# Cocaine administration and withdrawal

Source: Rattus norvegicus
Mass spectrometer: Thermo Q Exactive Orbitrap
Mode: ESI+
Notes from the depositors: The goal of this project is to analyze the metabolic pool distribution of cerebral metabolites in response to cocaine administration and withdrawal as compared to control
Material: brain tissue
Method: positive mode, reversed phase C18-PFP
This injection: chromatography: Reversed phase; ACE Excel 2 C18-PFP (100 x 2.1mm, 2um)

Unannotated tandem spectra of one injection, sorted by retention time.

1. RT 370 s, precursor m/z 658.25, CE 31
m/z 264.22,26% 292.21,23% 349.97,16% 373.34,22% 394.79,17% 400.50,20% 439.51,20% 440.68,22% 443.55,36% 447.41,16% 477.16,29% 513.09,21% 522.13,16% 553.27,21% 569.27,21% 597.09,31% 611.10,42% 611.85,19% 612.81,23% 613.88,16% 615.11,19% 621.59,28% 622.38,17% 623.44,25% 624.72,20% 625.41,77% 626.57,24% 628.81,32% 635.01,17% 638.58,19% 639.32,78% 640.09,86% 640.85,66% 641.65,100% 649.68,16% 656.74,17%.

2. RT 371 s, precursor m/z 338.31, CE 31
m/z 109.19,3% 111.16,3% 121.16,3% 123.11,2% 125.17,3% 128.11,2% 135.09,5% 137.11,3% 139.18,3% 142.16,3% 149.19,6% 156.15,2% 163.18,5% 167.22,3% 170.11,3% 177.25,5% 181.24,2% 184.17,4% 191.25,6% 195.21,2% 198.25,5% 205.19,3% 212.24,5% 219.21,4% 223.27,2% 226.18,5% 233.36,3% 240.30,6% 254.32,8% 268.23,7% 282.26,4% 303.30,68% 304.39,3% 306.17,3% 321.27,100% 322.25,2%.

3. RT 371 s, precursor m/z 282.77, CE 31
m/z 139.12,6% 152.29,7% 153.11,96% 171.17,6% 177.04,8% 181.14,5% 197.20,5% 207.19,7% 209.22,5% 213.17,5% 218.98,8% 219.96,6% 222.15,5% 223.17,13% 224.95,7% 233.21,6% 236.08,11% 237.12,21% 238.05,5% 239.04,12% 240.16,5% 241.21,5% 247.12,18% 250.02,24% 251.11,52% 252.02,5% 253.12,6% 254.14,9% 255.20,6% 263.34,6% 264.37,38% 265.15,100% 266.08,9% 267.05,15% 268.05,5% 282.90,5%.

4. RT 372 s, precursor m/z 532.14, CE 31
m/z 223.13,4% 250.78,3% 273.26,6% 285.00,5% 328.70,7% 345.26,5% 346.88,3% 375.18,5% 379.21,3% 391.07,12% 460.92,4% 461.86,3% 468.84,8% 470.54,4% 471.19,3% 475.32,5% 481.41,3% 483.17,7% 485.23,8% 486.09,3% 487.25,10% 488.35,6% 489.27,8% 499.18,24% 500.09,10% 501.02,3% 503.03,24% 504.30,12% 505.46,4% 508.85,5% 512.70,7% 513.56,16% 514.67,44% 515.29,100% 516.41,3% 517.34,5%.

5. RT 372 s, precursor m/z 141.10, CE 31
m/z 58.23,3% 84.11,56% 85.20,15% 96.98,12% 109.04,100% 123.05,3% 127.10,23% 141.18,5%.

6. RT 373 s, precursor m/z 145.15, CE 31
m/z 85.10,100% 86.17,7% 101.06,3% 103.06,5% 127.09,46%.

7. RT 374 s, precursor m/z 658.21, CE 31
m/z 267.20,5% 269.30,6% 285.11,6% 287.32,9% 337.27,40% 339.37,25% 359.29,5% 361.36,6% 439.47,2% 549.66,4% 623.44,49% 639.54,2% 640.94,12% 641.57,100%.

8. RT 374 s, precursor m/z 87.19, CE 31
m/z 55.17,100% 57.19,10% 69.08,78% 87.20,2%.

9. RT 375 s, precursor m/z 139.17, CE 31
m/z 107.07,64% 121.06,100% 125.02,11% 139.07,12%.

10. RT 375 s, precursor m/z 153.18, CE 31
m/z 107.13,2% 121.07,100% 135.05,11% 138.99,18%.

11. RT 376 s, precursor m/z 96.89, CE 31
m/z 55.30,12% 67.05,7% 69.22,100% 79.19,17% 96.89,7%.

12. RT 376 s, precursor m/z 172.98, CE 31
m/z 140.00,7% 140.96,100%.

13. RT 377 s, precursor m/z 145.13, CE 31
m/z 85.14,58% 86.11,4% 99.08,18% 101.08,2% 103.09,3% 127.02,100%.

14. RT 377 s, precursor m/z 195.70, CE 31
m/z 154.16,2% 163.92,100% 178.06,2%.

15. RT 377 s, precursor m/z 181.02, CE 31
m/z 132.11,2% 133.15,38% 134.13,62% 135.12,14% 148.15,5% 148.99,100% 152.10,3% 162.07,8% 163.03,9%.

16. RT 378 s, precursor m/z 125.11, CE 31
m/z 93.12,7% 107.04,100% 125.06,6%.

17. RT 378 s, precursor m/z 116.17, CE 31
m/z 70.08,100% 71.13,2% 84.06,99% 85.09,2% 86.98,2% 88.15,4% 98.15,3%.

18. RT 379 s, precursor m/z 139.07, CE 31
m/z 107.08,56% 121.06,100% 125.02,10% 139.00,10%.

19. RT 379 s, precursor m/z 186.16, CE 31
m/z 110.12,100% 111.19,10% 114.13,2% 122.94,4% 125.19,5% 126.10,19% 127.19,3% 129.02,3% 138.22,5% 139.12,12% 140.08,14% 141.01,4% 142.04,5% 143.07,8% 144.12,4% 145.11,2% 149.28,5% 150.13,2% 151.15,4% 153.95,73% 155.11,8% 156.04,3% 157.07,16% 158.15,12% 159.10,6% 167.07,72% 168.11,42% 169.09,43% 170.12,5% 171.99,2% 172.99,3%.

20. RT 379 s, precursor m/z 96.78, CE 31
m/z 55.17,32% 67.12,3% 69.16,100% 78.98,82%.

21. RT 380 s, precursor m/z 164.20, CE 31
m/z 107.10,4% 117.99,21% 131.93,100% 133.17,5% 134.00,53% 134.99,2% 149.94,4%.

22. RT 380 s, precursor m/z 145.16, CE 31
m/z 85.13,52% 86.09,4% 99.02,21% 103.17,3% 127.03,100%.

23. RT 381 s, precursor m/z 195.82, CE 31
m/z 164.06,100%.

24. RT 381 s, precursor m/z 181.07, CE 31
m/z 105.08,5% 132.10,2% 133.17,44% 134.15,65% 135.10,15% 148.99,100% 152.11,4% 162.07,6% 163.03,11%.

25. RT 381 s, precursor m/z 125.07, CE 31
m/z 93.05,7% 107.15,100% 125.05,6%.

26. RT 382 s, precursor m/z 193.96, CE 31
m/z 135.13,2% 147.09,7% 148.06,4% 149.00,14% 150.06,3% 151.07,3% 152.07,4% 161.86,100% 162.94,2% 164.09,2% 165.02,8% 166.17,6% 175.08,12% 176.19,11% 177.09,2% 179.23,3% 179.99,4%.

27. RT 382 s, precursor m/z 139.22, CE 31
m/z 83.13,3% 93.14,2% 95.12,3% 107.12,44% 121.05,100% 125.01,8% 139.00,9%.

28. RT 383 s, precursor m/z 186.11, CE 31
m/z 73.19,3% 95.08,4% 97.08,3% 104.14,3% 109.43,5% 110.11,100% 111.10,11% 114.18,3% 116.18,3% 120.03,4% 123.18,8% 125.15,7% 126.09,16% 138.35,5% 139.11,13% 140.13,13% 141.12,7% 142.13,3% 143.04,9% 144.13,4% 145.04,3% 149.08,11% 150.06,3% 151.19,9% 153.08,8% 153.96,40% 154.99,11% 156.20,2% 157.11,17% 158.07,8% 159.17,5% 167.07,98% 168.12,49% 169.02,46% 170.08,20% 172.00,3%.

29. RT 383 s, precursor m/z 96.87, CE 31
m/z 55.20,43% 67.22,2% 69.16,100% 79.07,49% 87.03,8% 97.17,3%.

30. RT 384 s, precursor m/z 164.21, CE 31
m/z 107.09,5% 117.97,23% 131.95,100% 133.27,8% 133.98,58% 135.01,2% 146.12,2% 149.94,5%.

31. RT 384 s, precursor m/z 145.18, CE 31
m/z 85.11,49% 86.17,3% 99.10,21% 103.17,3% 127.03,100%.

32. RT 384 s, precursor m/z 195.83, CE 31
m/z 163.93,100%.

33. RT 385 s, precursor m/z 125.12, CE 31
m/z 93.14,8% 107.07,100% 125.05,7%.

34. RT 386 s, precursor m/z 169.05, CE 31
m/z 107.17,9% 109.11,4% 122.19,4% 123.22,18% 124.09,2% 125.08,4% 126.14,4% 127.22,2% 136.17,4% 136.99,52% 140.13,9% 141.09,46% 150.21,16% 151.11,100% 152.06,7%.

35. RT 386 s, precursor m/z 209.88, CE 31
m/z 139.12,10% 163.05,8% 164.01,8% 167.15,8% 177.89,100% 179.13,2% 180.01,3% 181.13,2% 182.10,5% 191.14,5% 192.05,7%.

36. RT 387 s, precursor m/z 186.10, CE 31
m/z 77.15,4% 95.06,5% 104.20,5% 106.95,3% 110.08,81% 111.13,10% 114.30,4% 120.11,6% 123.23,11% 125.16,5% 126.14,14% 127.09,4% 129.06,3% 131.14,3% 137.97,4% 139.07,18% 140.08,13% 141.00,7% 142.01,4% 142.99,11% 144.06,6% 149.18,8% 150.53,4% 151.16,10% 153.14,12% 153.97,29% 155.02,7% 156.26,4% 157.13,20% 158.08,10% 159.15,5% 167.06,100% 168.08,53% 168.99,81% 170.02,43% 171.91,3%.

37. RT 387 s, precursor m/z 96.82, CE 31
m/z 55.26,6% 68.96,42% 78.37,7% 79.16,100%.

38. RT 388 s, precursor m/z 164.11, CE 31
m/z 89.15,3% 107.10,9% 117.31,2% 118.01,21% 131.96,100% 133.88,61% 145.09,2% 146.08,3% 149.87,5%.

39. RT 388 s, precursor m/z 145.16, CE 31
m/z 85.11,43% 86.09,3% 99.10,23% 103.17,3% 127.04,100%.

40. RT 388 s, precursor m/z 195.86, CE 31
m/z 164.10,100%.
